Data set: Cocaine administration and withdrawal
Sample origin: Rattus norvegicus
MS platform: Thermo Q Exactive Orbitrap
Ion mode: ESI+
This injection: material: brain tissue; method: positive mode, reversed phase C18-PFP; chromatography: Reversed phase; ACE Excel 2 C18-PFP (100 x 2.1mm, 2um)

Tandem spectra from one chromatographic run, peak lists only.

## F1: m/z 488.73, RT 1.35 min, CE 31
164.11 (9999)
165.15 (853)
245.04 (3903)
326.18 (3296)
327.13 (402)
354.88 (162)
356.17 (436)
359.29 (314)
373.30 (214)
376.21 (283)
432.23 (180)
444.35 (210)
453.22 (221)
469.26 (590)
470.12 (1313)
471.21 (1293)
472.34 (641)
479.40 (167)

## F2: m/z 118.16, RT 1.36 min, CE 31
58.20 (207)
72.13 (973)
76.20 (303)
100.11 (9999)

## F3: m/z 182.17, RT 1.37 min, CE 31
133.16 (189)
134.15 (355)
135.19 (175)
136.11 (2519)
138.17 (338)
158.21 (1204)
163.10 (365)
165.01 (9999)
166.12 (232)

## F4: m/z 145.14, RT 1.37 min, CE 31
85.13 (9999)
86.17 (627)
99.14 (227)
103.13 (508)
127.08 (4387)

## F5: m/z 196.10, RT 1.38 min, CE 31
150.17 (171)
164.00 (274)
178.02 (9999)
179.14 (687)
196.06 (2839)

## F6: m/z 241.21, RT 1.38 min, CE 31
84.12 (2356)
85.17 (221)
98.18 (417)
100.19 (150)
126.18 (276)
128.19 (2605)
129.15 (177)
144.13 (1564)
145.20 (136)
158.15 (244)
168.16 (400)
181.19 (131)
196.12 (9999)
197.18 (973)
213.17 (652)
222.13 (359)
223.08 (373)
241.16 (608)

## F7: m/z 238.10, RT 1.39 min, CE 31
178.12 (484)
192.11 (912)
194.07 (2734)
195.15 (307)
202.09 (269)
220.12 (9999)
221.13 (995)

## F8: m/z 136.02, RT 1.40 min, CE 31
79.08 (135)
89.15 (1699)
91.09 (157)
93.17 (786)
107.12 (2710)
108.20 (316)
109.19 (121)
117.19 (345)
119.05 (9999)
136.10 (124)

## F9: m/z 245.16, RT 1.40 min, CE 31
113.17 (466)
114.34 (181)
115.14 (2910)
116.12 (206)
127.10 (616)
139.14 (713)
157.13 (9140)
158.18 (2325)
159.18 (175)
172.12 (921)
175.12 (9999)
176.20 (605)
183.12 (153)
203.17 (666)
214.10 (8051)
215.10 (785)
227.22 (594)
228.14 (156)

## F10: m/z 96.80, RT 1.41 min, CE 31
53.02 (259)
55.24 (3198)
66.95 (1185)
68.22 (202)
69.17 (9999)
78.99 (5043)

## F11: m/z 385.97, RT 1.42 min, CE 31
134.06 (656)
137.14 (207)
232.14 (246)
250.04 (9999)

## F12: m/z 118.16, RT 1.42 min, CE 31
72.11 (9999)
100.05 (1302)

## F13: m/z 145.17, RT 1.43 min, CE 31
85.13 (9999)
86.18 (571)
99.11 (237)
103.18 (502)
127.07 (4436)

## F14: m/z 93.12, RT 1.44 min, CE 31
57.08 (1326)
75.05 (9999)

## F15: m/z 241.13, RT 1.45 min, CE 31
84.15 (2272)
98.13 (337)
126.10 (241)
128.14 (2829)
129.20 (275)
144.14 (1511)
145.28 (170)
150.18 (622)
158.10 (231)
168.14 (560)
196.11 (9999)
197.10 (1078)
213.28 (602)
214.17 (183)
222.01 (548)
223.12 (581)
224.10 (162)
241.20 (662)

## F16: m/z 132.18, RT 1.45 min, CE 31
86.12 (9999)

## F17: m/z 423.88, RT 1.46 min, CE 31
244.98 (1672)
321.37 (136)
322.37 (146)
338.30 (260)
339.23 (165)
369.29 (134)
378.05 (100)
397.36 (108)
405.40 (1203)
406.15 (1051)
406.78 (9999)
408.61 (112)

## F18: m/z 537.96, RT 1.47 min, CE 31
227.13 (144)
245.02 (9999)
406.05 (465)
406.77 (3772)
529.06 (247)

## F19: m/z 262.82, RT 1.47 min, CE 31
86.27 (511)
131.02 (464)
132.16 (9999)
173.04 (2055)
187.01 (2281)
203.12 (2790)
205.22 (631)
206.29 (565)
213.06 (533)
216.03 (479)
217.07 (1049)
231.01 (4948)
235.15 (433)
244.11 (1075)
245.11 (2225)
246.13 (432)
248.98 (572)
257.40 (317)

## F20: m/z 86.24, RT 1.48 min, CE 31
69.07 (9999)
70.11 (156)

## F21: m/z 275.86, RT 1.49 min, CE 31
85.15 (319)
125.18 (106)
145.09 (9999)
188.04 (343)
201.06 (287)
230.06 (107)
257.07 (354)
258.19 (930)

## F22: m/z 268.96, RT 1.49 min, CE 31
137.16 (9999)

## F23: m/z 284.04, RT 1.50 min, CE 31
152.08 (9999)

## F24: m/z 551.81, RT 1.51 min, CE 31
283.33 (373)
283.97 (9999)
344.38 (120)
409.09 (121)
420.50 (129)
491.23 (300)
521.54 (132)
529.88 (189)
532.46 (139)
533.23 (172)
535.78 (170)
542.80 (242)
543.45 (354)
544.46 (210)

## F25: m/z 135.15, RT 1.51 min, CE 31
89.23 (9999)

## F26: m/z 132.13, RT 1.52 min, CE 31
86.14 (9999)

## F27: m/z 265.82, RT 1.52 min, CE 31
122.00 (848)
131.12 (1611)
132.19 (1725)
135.16 (2124)
156.17 (812)
176.06 (1186)
180.22 (2483)
190.02 (1134)
191.12 (9999)
192.17 (1550)
218.98 (1877)
220.07 (1251)
234.07 (2431)
237.19 (1062)
247.12 (2859)
248.26 (2241)
249.10 (872)
251.02 (8149)

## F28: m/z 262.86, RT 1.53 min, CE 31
131.12 (3750)
132.05 (2373)
148.10 (2329)
162.20 (1373)
173.09 (2632)
173.98 (1399)
187.08 (2939)
204.13 (9999)
205.24 (1402)
215.93 (3427)
218.09 (1321)
219.21 (2568)
221.19 (1974)
230.85 (4406)
234.40 (1387)
244.03 (5190)
245.13 (3635)
254.97 (1313)

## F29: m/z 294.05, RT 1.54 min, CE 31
248.04 (102)
276.15 (9999)

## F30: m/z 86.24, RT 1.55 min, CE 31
69.19 (9999)

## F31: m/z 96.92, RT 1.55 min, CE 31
55.16 (1644)
68.18 (1017)
69.11 (9999)
79.12 (1277)

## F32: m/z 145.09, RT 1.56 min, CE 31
85.16 (9999)
86.10 (630)
99.18 (332)
103.21 (442)
127.04 (4951)

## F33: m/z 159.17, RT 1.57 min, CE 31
99.14 (9999)
100.12 (6811)
117.15 (1017)
141.03 (2037)

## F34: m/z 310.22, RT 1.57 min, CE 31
98.09 (405)
116.10 (1085)
126.04 (1752)
167.20 (265)
194.96 (3393)
196.11 (160)
213.12 (9999)
214.22 (494)

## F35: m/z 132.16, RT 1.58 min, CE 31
86.13 (9999)

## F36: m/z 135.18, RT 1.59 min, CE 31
89.12 (9999)
107.08 (130)

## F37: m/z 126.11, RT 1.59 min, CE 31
109.08 (9999)

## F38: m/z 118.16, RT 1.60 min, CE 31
72.12 (9999)
100.08 (194)

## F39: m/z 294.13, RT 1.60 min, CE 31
276.13 (9999)

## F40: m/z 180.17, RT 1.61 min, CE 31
110.11 (2086)
121.25 (462)
132.49 (770)
133.18 (4170)
134.20 (6899)
135.20 (4272)
136.17 (525)
137.12 (9999)
138.25 (3513)
144.92 (726)
148.27 (373)
151.12 (597)
152.16 (1122)
161.06 (1126)
162.14 (5698)
163.08 (8334)
164.95 (1706)
180.14 (5537)

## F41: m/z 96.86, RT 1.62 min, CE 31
55.01 (1420)
67.15 (464)
69.13 (9999)
79.09 (4345)
80.30 (146)

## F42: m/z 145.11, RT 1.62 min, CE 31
85.11 (9999)
86.08 (709)
99.16 (304)
103.20 (496)
127.09 (4797)

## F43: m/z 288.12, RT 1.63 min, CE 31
270.14 (9999)

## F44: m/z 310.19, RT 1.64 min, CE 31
98.12 (380)
116.08 (947)
126.04 (1479)
167.10 (321)
195.01 (2976)
196.04 (153)
213.13 (9999)
214.20 (454)
300.92 (220)

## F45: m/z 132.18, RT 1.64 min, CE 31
86.15 (9999)

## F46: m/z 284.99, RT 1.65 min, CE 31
153.02 (9999)
267.08 (101)

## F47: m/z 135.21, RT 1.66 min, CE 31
89.17 (9999)
107.05 (151)

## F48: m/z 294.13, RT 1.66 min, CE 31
210.26 (592)
276.11 (9999)

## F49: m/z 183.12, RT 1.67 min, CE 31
105.08 (112)
126.04 (507)
134.08 (236)
135.15 (529)
136.18 (548)
137.09 (107)
139.41 (101)
140.16 (136)
151.14 (119)
152.06 (198)
155.06 (9999)
156.14 (512)
163.97 (564)
165.08 (455)
166.11 (131)
183.09 (244)

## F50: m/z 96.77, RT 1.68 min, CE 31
55.31 (3398)
63.40 (892)
69.08 (9125)
79.19 (9999)
81.95 (1010)

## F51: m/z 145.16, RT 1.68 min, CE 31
85.14 (9999)
86.19 (626)
98.13 (150)
99.15 (362)
103.18 (463)
127.05 (4726)

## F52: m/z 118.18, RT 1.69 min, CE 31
72.12 (9999)
100.10 (197)

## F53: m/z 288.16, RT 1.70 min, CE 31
189.14 (221)
270.14 (9999)

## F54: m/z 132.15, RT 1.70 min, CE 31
86.19 (9999)

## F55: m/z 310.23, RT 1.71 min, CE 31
98.11 (343)
116.18 (1032)
126.05 (1565)
167.10 (251)
195.03 (3022)
196.16 (227)
213.13 (9999)
214.20 (660)
247.26 (122)
263.14 (135)
264.27 (127)
265.14 (177)
291.12 (250)
292.26 (181)
293.24 (104)

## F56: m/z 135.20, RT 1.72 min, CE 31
89.13 (9999)
107.06 (223)
117.08 (102)

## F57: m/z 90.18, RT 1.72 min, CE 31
58.26 (189)
59.20 (109)
61.83 (3069)
72.04 (9999)
73.15 (448)
90.16 (135)

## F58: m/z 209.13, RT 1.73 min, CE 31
94.17 (115)
163.14 (187)
192.09 (9999)

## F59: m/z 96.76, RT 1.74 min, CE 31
55.13 (5292)
67.15 (628)
68.21 (1059)
69.15 (9999)
79.16 (5195)
96.93 (287)

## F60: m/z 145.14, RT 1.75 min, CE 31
85.13 (9999)
86.11 (607)
99.10 (382)
103.18 (478)
126.19 (149)
127.17 (4719)

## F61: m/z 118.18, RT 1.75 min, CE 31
72.13 (9999)
100.07 (204)

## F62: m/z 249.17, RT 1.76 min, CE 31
103.15 (162)
120.14 (2087)
130.08 (126)
137.15 (116)
144.06 (3022)
160.97 (2152)
178.29 (123)
189.06 (226)
203.11 (946)
207.14 (2595)
231.02 (9999)
239.85 (117)

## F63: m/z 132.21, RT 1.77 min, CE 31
86.16 (9999)

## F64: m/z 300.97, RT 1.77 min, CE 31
169.17 (9999)
283.11 (109)

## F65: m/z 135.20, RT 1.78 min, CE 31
89.13 (9999)
107.12 (275)
117.07 (114)

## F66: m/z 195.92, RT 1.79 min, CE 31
70.10 (425)
89.08 (1632)
107.11 (220)
133.11 (1543)
137.10 (734)
138.24 (2761)
149.11 (2651)
150.14 (478)
151.10 (561)
153.36 (242)
154.11 (2412)
163.97 (9999)
168.14 (191)
177.11 (1448)
178.06 (3667)
179.05 (795)
181.93 (170)
186.48 (141)

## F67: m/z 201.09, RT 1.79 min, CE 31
111.10 (129)
126.19 (129)
129.16 (357)
141.17 (121)
143.08 (3444)
154.06 (829)
155.08 (206)
156.12 (216)
157.01 (464)
158.14 (155)
168.99 (240)
172.07 (177)
173.05 (175)
182.11 (615)
183.25 (2364)
184.01 (9999)
191.45 (144)
192.53 (197)

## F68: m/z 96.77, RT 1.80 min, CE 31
55.03 (665)
56.15 (569)
68.26 (2785)
69.19 (9999)
79.07 (5297)

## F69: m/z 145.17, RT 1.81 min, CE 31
85.13 (9999)
86.19 (603)
99.11 (345)
103.15 (456)
127.08 (5122)

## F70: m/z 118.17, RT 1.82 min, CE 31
72.14 (9999)
100.10 (144)

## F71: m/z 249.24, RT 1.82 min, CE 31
81.13 (1621)
85.25 (2276)
95.18 (1976)
109.17 (770)
113.12 (2301)
122.23 (1632)
137.15 (9999)
138.24 (1005)
148.13 (518)
175.10 (1941)
176.15 (1023)
178.17 (4025)
179.23 (959)
221.33 (1880)
230.16 (629)
231.05 (778)
232.22 (555)
249.22 (2566)

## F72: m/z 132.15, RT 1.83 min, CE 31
86.15 (9999)
113.05 (112)

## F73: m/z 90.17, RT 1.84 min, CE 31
59.79 (159)
61.36 (524)
62.05 (1799)
72.14 (9999)
73.16 (650)

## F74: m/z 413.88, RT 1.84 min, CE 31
130.12 (241)
137.16 (1344)
158.05 (121)
200.11 (820)
218.04 (418)
224.14 (1640)
242.08 (2697)
259.98 (3188)
277.89 (9999)
